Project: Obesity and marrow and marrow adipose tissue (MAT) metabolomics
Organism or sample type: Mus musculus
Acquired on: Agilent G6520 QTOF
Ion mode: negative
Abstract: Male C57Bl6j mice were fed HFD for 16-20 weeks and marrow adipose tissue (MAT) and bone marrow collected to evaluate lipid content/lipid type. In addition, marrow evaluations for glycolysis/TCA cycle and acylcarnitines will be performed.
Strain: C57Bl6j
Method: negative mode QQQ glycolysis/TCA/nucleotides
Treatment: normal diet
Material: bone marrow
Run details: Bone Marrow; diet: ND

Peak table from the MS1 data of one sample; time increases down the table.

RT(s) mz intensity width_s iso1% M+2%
490 364.897 2.0e3 38 - -
490 616.746 1.6e3 11 - -
490 904.613 1.6e3 43 - -
490 902.616 1.1e3 8 - -
491 402.975 2.3e3 100 - -
491 682.718 2.1e3 27 - -
491 954.605 1.7e3 78 - -
491 428.853 1.5e3 146 - -
491 362.816 1.4e3 4 - -
491 1116.532 1.4e3 36 - -
491 1008.575 1.4e3 19 - -
491 760.683 1.3e3 8 - -
491 247.989 1.2e3 12 - -
491 925.623 1.1e3 17 - -
492 740.675 1.7e3 69 - -
492 558.785 1.6e3 4 - -
492 566.782 1.5e3 16 - -
492 672.753 1.4e3 21 - -
492 590.946 1.3e3 21 - -
492 1004.591 1.3e3 23 - -
492 550.780 1.3e3 12 - -
492 787.692 1.2e3 8 - -
492 1026.581 1.2e3 8 - -
492 782.693 1.1e3 6 - -
492 888.637 1.1e3 18 - -
492 552.867 1.1e3 10 - -
493 508.940 3.3e3 82 - -
493 509.020 2.0e3 39 - -
493 1188.535 1.4e3 71 - -
493 1047.616 1.4e3 4 - -
493 871.632 1.3e3 15 - -
493 868.665 1.2e3 20 - -
493 848.654 1.2e3 8 - -
493 914.646 1.2e3 16 - -
493 1186.545 1.2e3 13 - -
493 600.786 1.1e3 12 - -
494 574.992 2.6e3 76 - -
494 622.824 2.0e3 26 - -
494 428.933 1.9e3 87 - -
494 598.790 1.8e3 108 - -
494 943.638 1.4e3 11 - -
494 1108.563 1.4e3 29 - -
494 1072.583 1.3e3 10 - -
494 811.688 1.3e3 25 - -
494 638.946 1.2e3 40 - -
494 534.817 1.2e3 13 - -
494 1105.574 1.2e3 4 - -
494 1138.547 1.1e3 17 - -
495 1000.608 2.8e3 21 - -
495 622.914 1.8e3 75 - -
495 1010.574 1.8e3 29 - -
495 574.821 1.5e3 26 - -
495 470.858 1.5e3 93 - -
495 1049.596 1.5e3 25 - -
495 841.651 1.3e3 24 - -
495 944.609 1.3e3 14 - -
495 976.614 1.3e3 20 - -
495 606.791 1.3e3 8 - -
495 953.610 1.3e3 19 - -
495 790.670 1.2e3 10 - -
496 426.936 3.9e3 110 - -
496 388.941 2.3e3 87 - -
496 469.027 2.2e3 80 - -
496 786.688 1.8e3 23 - -
496 550.864 1.6e3 12 - -
496 940.647 1.6e3 19 - -
496 510.934 1.4e3 73 - -
496 1053.585 1.3e3 19 - -
496 227.202 1.3e3 10 - -
496 992.605 1.3e3 31 - -
496 886.650 1.3e3 31 - -
496 444.981 1.2e3 34 - -
496 1096.570 1.2e3 16 - -
496 862.663 1.2e3 21 - -
496 298.842 1.1e3 6 - -
497 1002.593 1.5e3 25 - -
497 1024.597 1.5e3 12 - -
497 614.902 1.4e3 24 - -
497 900.612 1.4e3 9 - -
497 818.696 1.3e3 8 - -
497 656.909 1.3e3 16 - -
497 928.617 1.3e3 11 - -
497 446.899 1.2e3 32 - -
497 670.842 1.2e3 9 - -
497 956.623 1.1e3 17 - -
498 870.651 1.6e3 31 - -
498 680.868 1.5e3 24 - -
498 1158.540 1.4e3 8 - -
498 484.976 1.2e3 39 - -
498 1170.533 1.1e3 14 - -
499 918.640 2.0e3 20 82 -
499 412.901 1.9e3 80 - -
499 614.986 1.8e3 62 - -
499 712.743 1.6e3 10 - -
499 999.615 1.3e3 28 - -
499 1064.584 1.3e3 16 - -
499 1118.542 1.2e3 21 - -
499 839.666 1.2e3 15 - -
499 974.620 1.1e3 10 - -
500 768.710 2.4e3 26 - -
500 614.744 2.0e3 49 - -
500 934.624 2.0e3 13 - -
500 329.990 1.6e3 34 - -
500 860.676 1.5e3 25 - -
500 848.643 1.4e3 34 - -
500 1162.535 1.3e3 29 - -
500 752.767 1.3e3 10 - -
500 143.021 1.3e3 30 - -
500 1160.537 1.3e3 28 - -
501 427.019 4.1e3 79 - -
501 1192.558 1.8e3 67 - -
501 932.642 1.6e3 30 - -
501 837.663 1.6e3 42 - -
501 508.853 1.6e3 37 - -
501 890.638 1.4e3 17 - -
501 247.986 1.3e3 40 - -
501 172.959 1.3e3 63 - -
501 510.849 1.2e3 38 - -
501 600.780 1.1e3 23 - -
501 532.820 1.1e3 14 - -
502 494.905 1.5e3 82 - -
502 1001.594 1.3e3 27 - -
502 1158.529 1.3e3 11 - -
502 871.635 1.2e3 21 - -
502 1044.602 1.1e3 9 - -
502 551.028 1.1e3 13 - -
503 598.867 2.0e3 76 - -
503 884.663 1.8e3 24 - -
503 866.650 1.6e3 23 - -
503 842.643 1.6e3 12 - -
503 322.888 1.4e3 53 - -
503 1034.580 1.4e3 33 - -
503 680.785 1.3e3 18 - -
504 320.973 3.8e3 116 - -
504 576.746 2.0e3 35 - -
504 198.971 1.7e3 62 - -
504 558.780 1.6e3 20 - -
504 840.669 1.5e3 11 - -
504 895.637 1.5e3 7 - -
504 1004.610 1.3e3 11 - -
504 1059.571 1.3e3 32 - -
504 847.650 1.2e3 10 - -
504 738.694 1.2e3 14 - -
504 1090.565 1.2e3 10 - -
504 912.646 1.2e3 7 - -
504 1087.559 1.1e3 6 - -
505 532.984 4.4e3 77 - -
505 556.944 2.7e3 68 - -
505 758.739 2.0e3 27 - -
505 1110.563 1.5e3 18 - -
505 1107.563 1.3e3 8 - -
505 780.682 1.3e3 29 - -
505 112.052 1.1e3 14 - -
506 468.946 3.6e3 96 - -
506 574.909 2.3e3 78 - -
506 346.931 2.1e3 88 - -
506 624.753 2.0e3 34 - -
506 1164.534 1.9e3 65 - -
506 1163.538 1.5e3 49 - -
506 1024.614 1.5e3 17 - -
506 452.894 1.5e3 82 - -
506 322.971 1.5e3 42 - -
506 1032.592 1.4e3 16 - -
506 1088.580 1.4e3 29 - -
506 1194.534 1.3e3 8 - -
506 1098.559 1.3e3 26 - -
506 1101.574 1.2e3 46 - -
507 550.948 2.2e3 38 - -
507 1054.581 1.5e3 31 - -
507 1112.548 1.5e3 20 - -
507 1010.560 1.3e3 10 - -
507 1080.581 1.2e3 21 - -
507 1006.585 1.2e3 11 - -
507 988.629 1.1e3 7 - -
507 1057.576 1.1e3 28 - -
507 977.609 1.1e3 9 - -
507 500.827 1.1e3 11 - -
508 828.671 2.0e3 40 - -
508 778.703 1.9e3 7 51 -
508 810.701 1.7e3 22 - -
508 1030.620 1.6e3 22 - -
508 580.903 1.5e3 48 - -
508 1022.622 1.5e3 20 - -
508 1036.595 1.4e3 19 - -
508 1120.567 1.2e3 10 - -
508 585.346 1.2e3 35 - -
508 576.907 1.2e3 22 - -
509 410.905 4.8e3 80 - -
509 598.954 2.6e3 75 - -
509 532.898 2.2e3 20 - -
509 580.907 1.6e3 7 - -
509 646.874 1.5e3 78 - -
509 1130.565 1.5e3 44 - -
509 1136.559 1.4e3 35 - -
509 590.942 1.2e3 14 - -
509 847.641 1.2e3 10 - -
509 1074.586 1.1e3 16 - -
510 882.688 2.3e3 19 - -
510 224.935 2.2e3 152 - -
510 574.823 1.6e3 15 - -
